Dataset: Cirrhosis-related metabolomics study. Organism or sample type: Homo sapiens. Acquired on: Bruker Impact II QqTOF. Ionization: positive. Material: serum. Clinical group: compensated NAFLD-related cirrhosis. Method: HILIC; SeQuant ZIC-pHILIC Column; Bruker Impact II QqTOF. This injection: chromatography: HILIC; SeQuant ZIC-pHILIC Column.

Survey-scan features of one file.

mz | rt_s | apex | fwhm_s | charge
227.201 | 63 | 5.9e2 | 11 | -
210.087 | 65 | 7.0e2 | 35 | -
403.095 | 65 | 6.4e2 | 38 | -
73.065 | 65 | 5.3e2 | 17 | -
339.343 | 65 | 5.2e2 | 7 | -
211.170 | 65 | 5.1e2 | 12 | -
213.148 | 65 | 4.4e2 | 12 | -
345.207 | 66 | 7.1e2 | 36 | -
419.316 | 66 | 5.8e2 | 7 | -
113.060 | 66 | 8.3e2 | 35 | -
109.077 | 66 | 6.0e2 | 10 | -
312.204 | 66 | 4.2e2 | 8 | -
329.213 | 67 | 1.0e3 | 15 | -
433.242 | 67 | 8.0e2 | 22 | -
115.070 | 67 | 7.0e2 | 16 | -
241.179 | 67 | 4.9e2 | 5 | -
102.128 | 67 | 4.8e2 | 8 | -
239.148 | 69 | 5.9e2 | 10 | -
725.280 | 71 | 2.1e3 | 6 | 1
588.358 | 71 | 1.1e3 | 9 | -
949.589 | 72 | 1.8e3 | 8 | 1
528.373 | 72 | 1.4e3 | 8 | 1
109.076 | 72 | 4.9e2 | 7 | -
663.457 | 74 | 2.0e3 | 8 | 1
592.379 | 74 | 5.5e2 | 9 | -
440.268 | 74 | 9.5e2 | 7 | -
664.457 | 74 | 8.6e2 | 10 | -
535.333 | 74 | 6.9e2 | 11 | -
592.369 | 74 | 5.6e2 | 14 | -
508.319 | 74 | 4.9e2 | 10 | -
463.290 | 75 | 8.1e2 | 10 | -
491.295 | 75 | 6.2e2 | 10 | -
416.269 | 75 | 3.9e2 | 5 | -
383.331 | 75 | 3.8e2 | 7 | -
533.350 | 77 | 9.5e2 | 8 | -
358.242 | 77 | 8.4e2 | 6 | -
239.150 | 77 | 6.0e2 | 16 | -
278.069 | 77 | 8.1e2 | 7 | -
163.133 | 77 | 4.4e2 | 19 | -
344.227 | 78 | 2.6e3 | 11 | 1
330.210 | 78 | 2.5e3 | 8 | -
511.275 | 78 | 9.9e2 | 13 | -
379.302 | 78 | 7.0e2 | 10 | -
340.215 | 80 | 1.2e3 | 11 | -
248.095 | 80 | 7.0e2 | 8 | -
388.217 | 81 | 5.9e2 | 6 | -
754.366 | 82 | 2.3e3 | 9 | 1
756.378 | 82 | 1.5e3 | 9 | -
578.800 | 82 | 7.8e2 | 6 | -
390.269 | 82 | 7.3e2 | 9 | -
556.371 | 82 | 4.3e2 | 22 | -
354.101 | 85 | 1.2e3 | 11 | -
388.255 | 85 | 1.0e3 | 17 | -
460.282 | 88 | 2.1e3 | 18 | 1
484.283 | 88 | 1.7e3 | 12 | -
232.063 | 88 | 1.3e3 | 12 | -
155.009 | 88 | 5.5e2 | 12 | -
421.273 | 91 | 2.8e3 | 14 | 1
419.256 | 91 | 2.4e3 | 14 | -
828.515 | 91 | 2.3e3 | 12 | -
417.241 | 91 | 1.4e3 | 12 | -
453.273 | 91 | 1.1e3 | 14 | -
456.254 | 91 | 8.9e2 | 14 | -
128.081 | 91 | 6.5e2 | 21 | -
408.252 | 93 | 1.8e3 | 14 | 1
382.238 | 93 | 8.4e2 | 11 | -
396.289 | 93 | 7.1e2 | 14 | -
820.347 | 96 | 1.7e3 | 9 | -
616.312 | 96 | 7.3e2 | 9 | -
736.176 | 99 | 8.4e2 | 8 | -
940.722 | 99 | 1.9e3 | 6 | 2
838.697 | 102 | 1.4e3 | 6 | -
617.131 | 102 | 6.2e2 | 6 | -
346.075 | 102 | 5.6e2 | 15 | -
842.193 | 102 | 4.3e2 | 6 | -
821.172 | 105 | 9.8e2 | 9 | 1
496.308 | 105 | 7.3e2 | 6 | -
886.621 | 117 | 2.7e3 | 12 | -
573.073 | 117 | 2.6e3 | 15 | -
553.726 | 117 | 2.5e3 | 12 | -
867.605 | 120 | 2.8e3 | 15 | -
607.432 | 120 | 2.5e3 | 12 | -
602.759 | 123 | 2.6e3 | 15 | 3
559.061 | 123 | 2.5e3 | 12 | -
641.117 | 123 | 2.4e3 | 12 | 3
516.859 | 126 | 2.6e3 | 12 | -
734.180 | 126 | 2.5e3 | 21 | -
633.936 | 126 | 2.5e3 | 12 | -
470.333 | 126 | 2.3e3 | 15 | -
680.810 | 129 | 2.6e3 | 18 | 3
725.503 | 129 | 2.6e3 | 30 | -
719.170 | 129 | 2.6e3 | 21 | -
797.221 | 132 | 2.6e3 | 27 | 3
772.875 | 132 | 2.5e3 | 12 | 3
826.569 | 132 | 2.2e3 | 24 | -
768.199 | 132 | 2.2e3 | 15 | 3
361.238 | 135 | 2.5e3 | 24 | -
759.191 | 135 | 2.3e3 | 12 | 3
241.143 | 138 | 2.5e3 | 12 | -
628.439 | 141 | 1.7e3 | 39 | -
755.282 | 141 | 1.6e3 | 30 | 2
715.002 | 144 | 2.1e3 | 18 | -
200.164 | 144 | 1.9e3 | 18 | -
193.122 | 144 | 1.8e3 | 12 | -
777.300 | 144 | 1.7e3 | 51 | -
209.116 | 147 | 2.8e3 | 15 | -
117.091 | 147 | 2.7e3 | 18 | -
795.557 | 147 | 2.2e3 | 42 | -
708.248 | 147 | 2.0e3 | 30 | -
690.232 | 147 | 1.9e3 | 42 | -
147.100 | 147 | 1.7e3 | 18 | -
780.800 | 147 | 1.7e3 | 36 | -
821.079 | 147 | 1.7e3 | 60 | -
762.787 | 147 | 1.7e3 | 51 | -
766.292 | 150 | 1.7e3 | 30 | 2
715.750 | 150 | 1.6e3 | 36 | -
693.737 | 150 | 1.6e3 | 18 | -
712.249 | 150 | 1.4e3 | 48 | -
806.815 | 150 | 1.3e3 | 24 | -
443.268 | 153 | 2.1e3 | 12 | -
752.027 | 153 | 1.9e3 | 45 | -
129.054 | 153 | 1.9e3 | 18 | -
828.084 | 153 | 1.6e3 | 51 | -
788.056 | 153 | 1.4e3 | 33 | -
842.588 | 153 | 1.3e3 | 42 | -
177.090 | 156 | 2.4e3 | 12 | -
190.016 | 156 | 2.3e3 | 48 | -
784.801 | 156 | 2.0e3 | 45 | -
741.270 | 156 | 1.8e3 | 30 | -
799.312 | 156 | 1.8e3 | 54 | -
726.760 | 156 | 1.6e3 | 21 | -
876.563 | 156 | 1.5e3 | 47 | -
245.139 | 156 | 1.4e3 | 15 | -
621.398 | 156 | 1.4e3 | 24 | -
817.072 | 156 | 1.4e3 | 27 | -
881.594 | 156 | 1.2e3 | 15 | -
436.256 | 159 | 2.6e3 | 18 | -
584.358 | 159 | 2.5e3 | 50 | 2
683.478 | 159 | 2.2e3 | 39 | -
103.076 | 159 | 2.2e3 | 27 | -
213.148 | 159 | 2.1e3 | 27 | -
277.144 | 159 | 2.1e3 | 12 | -
379.249 | 159 | 1.9e3 | 24 | -
199.096 | 159 | 1.8e3 | 15 | -
802.815 | 159 | 1.5e3 | 71 | -
141.090 | 159 | 1.0e3 | 21 | -
474.292 | 162 | 2.7e3 | 15 | -
405.212 | 162 | 2.4e3 | 18 | -
327.203 | 162 | 1.8e3 | 15 | -
781.297 | 162 | 1.6e3 | 45 | -
885.557 | 162 | 1.6e3 | 71 | -
824.829 | 162 | 1.3e3 | 53 | -
562.345 | 165 | 2.7e3 | 24 | -
143.070 | 165 | 2.6e3 | 12 | -
139.111 | 165 | 2.5e3 | 12 | -
665.245 | 165 | 1.8e3 | 21 | -
810.071 | 165 | 1.7e3 | 60 | -
692.689 | 165 | 1.5e3 | 92 | -
734.265 | 165 | 1.3e3 | 36 | -
255.159 | 165 | 1.2e3 | 30 | -
704.098 | 165 | 1.2e3 | 36 | -
752.279 | 168 | 1.5e3 | 71 | -
803.312 | 168 | 1.3e3 | 74 | -
117.055 | 168 | 1.2e3 | 15 | -
853.850 | 168 | 1.1e3 | 33 | -
357.209 | 171 | 2.3e3 | 18 | -
155.069 | 171 | 2.2e3 | 24 | -
281.162 | 171 | 1.9e3 | 21 | -
713.304 | 171 | 1.3e3 | 68 | -
710.300 | 171 | 1.2e3 | 119 | -
774.292 | 171 | 1.1e3 | 62 | -
185.080 | 171 | 1.1e3 | 18 | -
738.015 | 171 | 1.1e3 | 51 | -
412.271 | 174 | 2.2e3 | 39 | -
123.080 | 174 | 2.2e3 | 30 | -
534.315 | 174 | 2.1e3 | 18 | -
354.236 | 174 | 2.0e3 | 27 | -
578.341 | 174 | 1.6e3 | 15 | -
158.116 | 174 | 1.5e3 | 15 | -
203.127 | 174 | 1.5e3 | 12 | -
777.796 | 174 | 1.5e3 | 30 | -
598.324 | 174 | 1.5e3 | 12 | -
742.125 | 174 | 1.3e3 | 48 | -
839.341 | 174 | 1.3e3 | 21 | -
692.294 | 174 | 1.1e3 | 27 | -
672.076 | 174 | 1.0e3 | 33 | -
782.476 | 177 | 2.7e3 | 62 | 1
177.111 | 177 | 2.5e3 | 18 | -
271.155 | 177 | 2.1e3 | 36 | -
490.286 | 177 | 2.1e3 | 18 | -
446.261 | 177 | 2.1e3 | 15 | -
686.886 | 177 | 1.6e3 | 59 | -
704.300 | 177 | 1.5e3 | 24 | -
734.011 | 177 | 1.4e3 | 45 | -
681.480 | 177 | 1.4e3 | 95 | -
813.820 | 177 | 1.4e3 | 51 | -
814.566 | 177 | 1.3e3 | 98 | -
622.365 | 177 | 1.3e3 | 12 | -
336.225 | 177 | 1.3e3 | 24 | -
390.285 | 177 | 9.7e2 | 12 | -
